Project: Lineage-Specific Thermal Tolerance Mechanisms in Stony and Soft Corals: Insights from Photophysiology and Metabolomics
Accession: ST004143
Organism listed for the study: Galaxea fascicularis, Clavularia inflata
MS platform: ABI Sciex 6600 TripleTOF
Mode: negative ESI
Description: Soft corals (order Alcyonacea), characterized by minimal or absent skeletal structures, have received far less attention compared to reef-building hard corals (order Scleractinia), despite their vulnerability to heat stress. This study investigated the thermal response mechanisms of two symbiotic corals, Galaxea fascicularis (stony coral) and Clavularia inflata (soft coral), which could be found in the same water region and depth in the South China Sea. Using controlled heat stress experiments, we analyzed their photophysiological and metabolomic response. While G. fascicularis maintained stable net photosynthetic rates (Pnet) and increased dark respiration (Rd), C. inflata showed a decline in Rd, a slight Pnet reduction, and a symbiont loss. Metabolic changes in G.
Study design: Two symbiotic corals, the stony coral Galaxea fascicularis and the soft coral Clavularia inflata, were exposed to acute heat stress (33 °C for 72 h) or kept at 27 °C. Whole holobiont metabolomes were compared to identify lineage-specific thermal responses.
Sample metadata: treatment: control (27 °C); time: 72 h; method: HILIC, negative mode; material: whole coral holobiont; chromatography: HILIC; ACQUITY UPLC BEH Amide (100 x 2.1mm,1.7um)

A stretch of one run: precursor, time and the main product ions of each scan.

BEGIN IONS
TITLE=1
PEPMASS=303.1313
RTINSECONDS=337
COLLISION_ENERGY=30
74.0214 28
88.0445 90
100.0018 80
101.0613 48
137.0741 38
155.0872 100
END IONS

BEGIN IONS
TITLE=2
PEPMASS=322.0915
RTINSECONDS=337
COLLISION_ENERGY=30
88.0412 100
109.0806 10
END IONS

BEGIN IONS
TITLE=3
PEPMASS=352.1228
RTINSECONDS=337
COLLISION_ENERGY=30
58.0259 100
END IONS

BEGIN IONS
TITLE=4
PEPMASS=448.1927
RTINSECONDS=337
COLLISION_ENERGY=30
374.1822 59
418.1941 100
END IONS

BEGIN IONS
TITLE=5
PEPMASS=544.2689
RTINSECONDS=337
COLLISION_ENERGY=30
500.2415 100
544.2704 95
END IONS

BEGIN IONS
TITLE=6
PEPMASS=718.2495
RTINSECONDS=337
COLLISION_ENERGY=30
130.0559 1
130.0672 5
149.0507 6
587.1827 100
END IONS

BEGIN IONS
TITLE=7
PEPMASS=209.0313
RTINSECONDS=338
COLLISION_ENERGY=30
59.0124 100
END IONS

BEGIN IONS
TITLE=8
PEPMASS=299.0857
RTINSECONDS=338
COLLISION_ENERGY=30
59.0243 1
88.0397 100
130.0614 9
201.0201 1
END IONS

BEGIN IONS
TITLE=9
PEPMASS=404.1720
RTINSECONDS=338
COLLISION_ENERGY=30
88.0386 10
316.1270 39
360.1503 100
END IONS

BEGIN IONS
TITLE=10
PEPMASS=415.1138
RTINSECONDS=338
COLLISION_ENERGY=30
59.0146 13
61.9868 100
88.0393 24
130.0600 58
END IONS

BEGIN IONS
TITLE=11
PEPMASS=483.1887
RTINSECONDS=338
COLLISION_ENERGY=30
83.0116 38
88.0377 20
88.0471 13
101.0275 14
130.0635 64
142.0498 100
149.0464 57
359.0323 26
END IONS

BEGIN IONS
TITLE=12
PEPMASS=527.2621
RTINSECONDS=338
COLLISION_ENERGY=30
470.2299 51
500.2434 100
500.2563 26
515.3081 26
515.3400 26
527.2596 27
END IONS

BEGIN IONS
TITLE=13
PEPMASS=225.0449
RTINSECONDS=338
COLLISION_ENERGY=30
59.0142 39
221.2680 25
221.9146 100
222.1738 100
END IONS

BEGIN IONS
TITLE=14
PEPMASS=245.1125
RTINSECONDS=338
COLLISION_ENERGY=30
130.0888 100
138.9433 16
END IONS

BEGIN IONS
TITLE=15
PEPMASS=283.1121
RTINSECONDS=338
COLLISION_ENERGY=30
59.0147 1
88.0403 100
130.0617 6
130.0727 2
END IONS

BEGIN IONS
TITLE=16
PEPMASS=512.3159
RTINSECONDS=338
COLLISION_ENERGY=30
241.0850 14
251.0842 9
257.0552 5
441.2495 6
455.3085 19
485.3083 100
END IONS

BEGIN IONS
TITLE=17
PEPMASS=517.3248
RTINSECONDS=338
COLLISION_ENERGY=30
130.0591 12
204.0851 4
517.3170 100
END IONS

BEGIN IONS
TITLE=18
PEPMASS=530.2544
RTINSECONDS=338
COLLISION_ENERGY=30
486.3167 100
500.2464 68
END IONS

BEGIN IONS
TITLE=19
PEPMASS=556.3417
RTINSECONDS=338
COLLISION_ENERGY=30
494.2337 2
512.2555 9
526.2579 6
556.3422 100
END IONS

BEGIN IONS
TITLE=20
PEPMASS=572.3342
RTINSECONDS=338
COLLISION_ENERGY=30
130.0623 19
572.3419 100
END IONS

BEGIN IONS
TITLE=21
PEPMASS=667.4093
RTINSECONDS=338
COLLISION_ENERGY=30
667.2784 20
667.3407 47
667.3999 100
667.4268 57
667.4605 10
END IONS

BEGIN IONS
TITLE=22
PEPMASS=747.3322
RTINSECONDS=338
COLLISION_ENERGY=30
729.3086 100
729.3364 73
END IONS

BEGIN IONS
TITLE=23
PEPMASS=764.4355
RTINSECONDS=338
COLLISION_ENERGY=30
737.4096 57
764.4462 100
END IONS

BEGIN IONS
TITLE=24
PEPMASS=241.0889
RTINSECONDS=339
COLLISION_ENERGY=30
59.0123 89
145.1011 100
END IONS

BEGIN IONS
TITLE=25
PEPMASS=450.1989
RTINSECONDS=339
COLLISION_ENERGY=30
432.1836 65
450.1971 100
END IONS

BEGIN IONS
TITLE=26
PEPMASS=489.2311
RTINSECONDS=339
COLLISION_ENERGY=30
415.1842 95
429.2174 97
459.2065 100
END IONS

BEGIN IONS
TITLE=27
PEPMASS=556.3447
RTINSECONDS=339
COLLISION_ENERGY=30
344.1818 2
512.2888 2
556.3474 100
END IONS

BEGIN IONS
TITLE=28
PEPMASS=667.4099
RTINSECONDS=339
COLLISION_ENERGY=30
667.3437 16
667.4129 100
END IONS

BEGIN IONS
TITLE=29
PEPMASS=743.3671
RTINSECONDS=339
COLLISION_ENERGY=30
743.3444 43
743.3831 100
743.4160 15
743.4394 15
END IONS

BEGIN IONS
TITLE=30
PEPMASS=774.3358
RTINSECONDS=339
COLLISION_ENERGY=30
130.0615 2
730.2933 11
743.3835 5
774.3287 100
END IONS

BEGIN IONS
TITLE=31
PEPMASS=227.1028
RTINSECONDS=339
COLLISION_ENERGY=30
121.0318 100
123.0130 24
165.0173 69
END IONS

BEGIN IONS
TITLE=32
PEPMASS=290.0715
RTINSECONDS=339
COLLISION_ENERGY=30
70.0286 34
128.0320 7
141.0532 100
148.0019 34
END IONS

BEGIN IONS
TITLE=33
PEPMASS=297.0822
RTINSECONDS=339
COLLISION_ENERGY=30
297.0764 100
END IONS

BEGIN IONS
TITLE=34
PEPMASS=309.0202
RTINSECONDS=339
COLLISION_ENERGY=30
70.0304 100
END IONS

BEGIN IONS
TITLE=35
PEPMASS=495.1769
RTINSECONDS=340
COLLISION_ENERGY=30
465.1522 75
465.1787 100
END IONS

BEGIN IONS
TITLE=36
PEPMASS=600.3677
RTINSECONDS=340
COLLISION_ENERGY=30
556.2857 17
556.3367 38
600.3653 100
END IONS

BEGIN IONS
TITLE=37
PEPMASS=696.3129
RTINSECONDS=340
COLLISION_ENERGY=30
632.3209 10
696.3152 100
END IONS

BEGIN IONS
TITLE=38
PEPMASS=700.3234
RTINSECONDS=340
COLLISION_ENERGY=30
612.2772 7
656.2972 16
656.3145 3
700.3234 100
END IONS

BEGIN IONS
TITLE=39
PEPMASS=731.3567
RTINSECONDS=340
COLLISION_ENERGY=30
686.2682 26
731.3561 100
END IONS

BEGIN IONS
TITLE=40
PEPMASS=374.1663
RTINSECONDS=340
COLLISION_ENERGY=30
88.0404 38
112.0360 23
130.0605 17
130.0706 21
159.0800 14
169.0700 19
197.1050 52
200.0445 21
216.1037 43
300.1197 38
330.1301 100
330.1467 13
END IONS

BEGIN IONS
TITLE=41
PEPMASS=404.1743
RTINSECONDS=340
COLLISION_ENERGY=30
61.9855 47
130.0573 68
285.1072 100
360.1295 56
END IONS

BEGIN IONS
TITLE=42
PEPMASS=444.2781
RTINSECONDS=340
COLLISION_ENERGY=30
129.1069 37
145.1060 39
244.1634 26
384.1945 16
400.2278 33
414.2490 83
414.2720 100
414.2831 33
426.2740 17
444.2735 52
END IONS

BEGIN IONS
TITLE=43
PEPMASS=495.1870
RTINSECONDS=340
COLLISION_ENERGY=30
275.0944 35
495.1797 100
END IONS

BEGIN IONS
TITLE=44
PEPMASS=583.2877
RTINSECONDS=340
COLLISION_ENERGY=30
583.2840 100
583.3209 80
END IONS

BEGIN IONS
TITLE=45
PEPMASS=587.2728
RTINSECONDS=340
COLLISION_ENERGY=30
131.0362 17
569.2955 23
587.2711 100
END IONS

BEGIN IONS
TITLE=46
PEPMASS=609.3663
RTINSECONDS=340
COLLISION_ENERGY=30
545.1861 29
565.2230 29
565.3450 100
END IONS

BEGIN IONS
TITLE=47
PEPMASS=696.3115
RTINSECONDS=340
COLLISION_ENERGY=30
632.3164 13
632.3566 2
681.3141 2
696.3102 100
END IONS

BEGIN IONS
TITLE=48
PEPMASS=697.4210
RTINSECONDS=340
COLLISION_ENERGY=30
633.2938 49
653.4036 100
END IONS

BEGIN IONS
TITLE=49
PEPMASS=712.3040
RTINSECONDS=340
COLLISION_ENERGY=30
685.2702 10
685.3012 100
685.3326 19
END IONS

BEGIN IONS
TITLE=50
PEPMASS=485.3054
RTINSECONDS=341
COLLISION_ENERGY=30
468.2933 33
485.3097 100
END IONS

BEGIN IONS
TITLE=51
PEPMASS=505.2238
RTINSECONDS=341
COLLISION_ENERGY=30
445.2141 20
461.1947 100
505.2202 94
END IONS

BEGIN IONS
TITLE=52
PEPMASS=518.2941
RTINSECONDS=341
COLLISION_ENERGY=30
518.2389 100
518.2888 62
518.3066 50
END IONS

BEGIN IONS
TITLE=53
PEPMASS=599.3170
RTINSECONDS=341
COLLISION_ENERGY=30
599.2967 100
599.3290 67
END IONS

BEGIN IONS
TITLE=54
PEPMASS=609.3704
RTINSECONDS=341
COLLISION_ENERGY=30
565.3285 27
565.3526 100
565.3776 27
END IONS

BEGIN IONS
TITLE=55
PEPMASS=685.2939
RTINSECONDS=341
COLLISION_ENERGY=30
667.3271 40
667.3380 100
END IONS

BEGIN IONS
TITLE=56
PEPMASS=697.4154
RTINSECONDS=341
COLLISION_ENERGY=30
633.3137 20
637.3885 7
653.4184 27
697.4167 100
END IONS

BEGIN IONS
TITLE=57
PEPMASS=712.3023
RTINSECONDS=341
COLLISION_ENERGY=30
685.2794 57
685.3015 70
712.3099 100
END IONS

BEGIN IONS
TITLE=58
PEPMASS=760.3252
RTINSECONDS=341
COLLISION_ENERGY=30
728.2902 41
760.3307 100
END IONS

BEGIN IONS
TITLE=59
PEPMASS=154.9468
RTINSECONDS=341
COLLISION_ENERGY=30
59.0145 100
76.9728 6
END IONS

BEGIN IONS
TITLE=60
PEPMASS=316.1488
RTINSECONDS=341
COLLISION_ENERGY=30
98.0269 89
124.0393 27
138.0899 28
193.1417 50
237.1259 73
281.1106 100
END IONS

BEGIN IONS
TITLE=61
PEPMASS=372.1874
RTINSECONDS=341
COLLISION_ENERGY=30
41.9977 3
59.0141 3
73.0387 22
145.0943 19
187.1073 100
214.1527 12
258.1429 19
372.1833 62
END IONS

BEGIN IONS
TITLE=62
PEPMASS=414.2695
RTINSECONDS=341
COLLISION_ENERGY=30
126.0581 3
130.0870 9
144.1114 18
313.2596 4
414.2714 100
END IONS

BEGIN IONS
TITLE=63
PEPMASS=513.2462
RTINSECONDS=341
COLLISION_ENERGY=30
74.0257 59
297.1294 29
297.1505 78
398.2387 23
428.1779 70
471.2831 25
486.2623 100
513.2467 26
END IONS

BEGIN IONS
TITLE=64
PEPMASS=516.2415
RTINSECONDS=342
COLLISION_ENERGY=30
113.0365 4
202.0823 21
371.2067 35
454.2385 16
472.2124 72
472.2646 8
472.3050 100
486.2391 24
486.2607 24
486.2979 8
486.3195 8
498.2160 49
END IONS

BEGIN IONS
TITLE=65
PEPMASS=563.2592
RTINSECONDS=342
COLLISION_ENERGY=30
563.2034 46
563.2401 100
563.2612 54
563.3083 62
END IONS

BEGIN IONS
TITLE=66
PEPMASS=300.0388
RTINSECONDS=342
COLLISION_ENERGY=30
59.0125 7
80.9645 35
152.9800 18
164.9831 6
216.9979 14
300.0398 100
END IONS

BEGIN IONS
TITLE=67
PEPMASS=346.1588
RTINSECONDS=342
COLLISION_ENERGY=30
41.9995 18
117.0642 50
169.1001 36
210.0773 68
267.0962 92
319.0907 100
END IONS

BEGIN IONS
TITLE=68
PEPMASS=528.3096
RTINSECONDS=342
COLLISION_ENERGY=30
173.1038 16
284.1353 93
455.2122 17
471.2752 69
501.2508 35
501.2692 71
528.3116 100
END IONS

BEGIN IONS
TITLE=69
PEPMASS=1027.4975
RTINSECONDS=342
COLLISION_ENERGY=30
1027.4900 100
1027.5513 49
END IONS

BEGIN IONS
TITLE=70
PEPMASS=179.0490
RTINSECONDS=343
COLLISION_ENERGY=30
59.0149 98
61.9877 37
90.9724 100
END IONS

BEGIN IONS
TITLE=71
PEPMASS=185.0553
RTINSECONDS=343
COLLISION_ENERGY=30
82.9714 100
END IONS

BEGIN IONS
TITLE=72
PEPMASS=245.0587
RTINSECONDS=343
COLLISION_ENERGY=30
46.9972 64
116.9485 57
130.0861 45
135.0551 100
153.0702 49
END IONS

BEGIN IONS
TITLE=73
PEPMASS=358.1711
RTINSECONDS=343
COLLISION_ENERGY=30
113.1051 71
137.0701 16
157.0959 100
END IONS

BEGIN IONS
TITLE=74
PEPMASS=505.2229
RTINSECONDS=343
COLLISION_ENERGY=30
201.0969 15
445.2005 38
475.2018 23
475.2120 16
487.2109 24
487.2388 24
505.2265 100
END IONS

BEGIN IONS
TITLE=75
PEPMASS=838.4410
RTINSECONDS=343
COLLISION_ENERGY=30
838.4135 27
838.4539 100
838.5301 8
END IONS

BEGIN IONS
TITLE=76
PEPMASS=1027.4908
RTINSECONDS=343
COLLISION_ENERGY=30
1027.4817 100
1027.5270 78
1027.5858 9
1027.6277 25
END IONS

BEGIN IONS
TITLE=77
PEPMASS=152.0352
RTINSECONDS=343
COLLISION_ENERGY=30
109.0125 47
122.0359 100
END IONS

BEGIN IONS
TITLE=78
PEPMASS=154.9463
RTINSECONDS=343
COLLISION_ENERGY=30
59.0141 100
76.9695 3
136.9346 2
END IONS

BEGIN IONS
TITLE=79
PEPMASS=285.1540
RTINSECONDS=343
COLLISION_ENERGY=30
78.9850 62
80.9624 100
81.0322 38
94.9830 68
113.1050 44
145.0958 33
164.9966 71
END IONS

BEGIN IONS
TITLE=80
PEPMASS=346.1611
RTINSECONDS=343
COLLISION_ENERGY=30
130.0917 50
223.1064 13
267.0987 100
END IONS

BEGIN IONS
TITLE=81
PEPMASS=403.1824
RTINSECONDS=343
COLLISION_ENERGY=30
403.1316 100
END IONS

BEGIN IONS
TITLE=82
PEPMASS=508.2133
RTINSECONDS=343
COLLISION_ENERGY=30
157.0938 100
184.1118 72
END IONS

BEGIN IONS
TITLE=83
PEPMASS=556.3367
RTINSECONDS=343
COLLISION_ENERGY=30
556.3494 100
END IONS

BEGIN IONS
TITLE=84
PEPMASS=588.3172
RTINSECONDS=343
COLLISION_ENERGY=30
524.2311 10
588.3184 100
END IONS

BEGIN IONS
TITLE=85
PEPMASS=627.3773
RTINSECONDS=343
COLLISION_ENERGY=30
627.3271 55
627.3526 100
627.3846 82
627.4134 36
END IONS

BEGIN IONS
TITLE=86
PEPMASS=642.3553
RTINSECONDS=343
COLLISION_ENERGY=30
624.3421 19
642.3511 100
END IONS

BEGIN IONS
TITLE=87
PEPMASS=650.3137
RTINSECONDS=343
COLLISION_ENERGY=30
61.9893 11
623.3198 100
650.3151 34
END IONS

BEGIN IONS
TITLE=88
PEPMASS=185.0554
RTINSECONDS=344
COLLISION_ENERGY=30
71.0149 100
END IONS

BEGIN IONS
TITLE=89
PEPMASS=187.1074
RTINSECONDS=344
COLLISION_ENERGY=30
59.0168 100
END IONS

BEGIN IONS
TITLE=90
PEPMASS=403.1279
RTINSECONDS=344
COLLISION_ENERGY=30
164.0390 55
238.0835 99
241.0672 100
312.0992 76
END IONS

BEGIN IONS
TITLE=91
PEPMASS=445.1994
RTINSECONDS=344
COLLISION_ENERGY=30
415.1937 100
END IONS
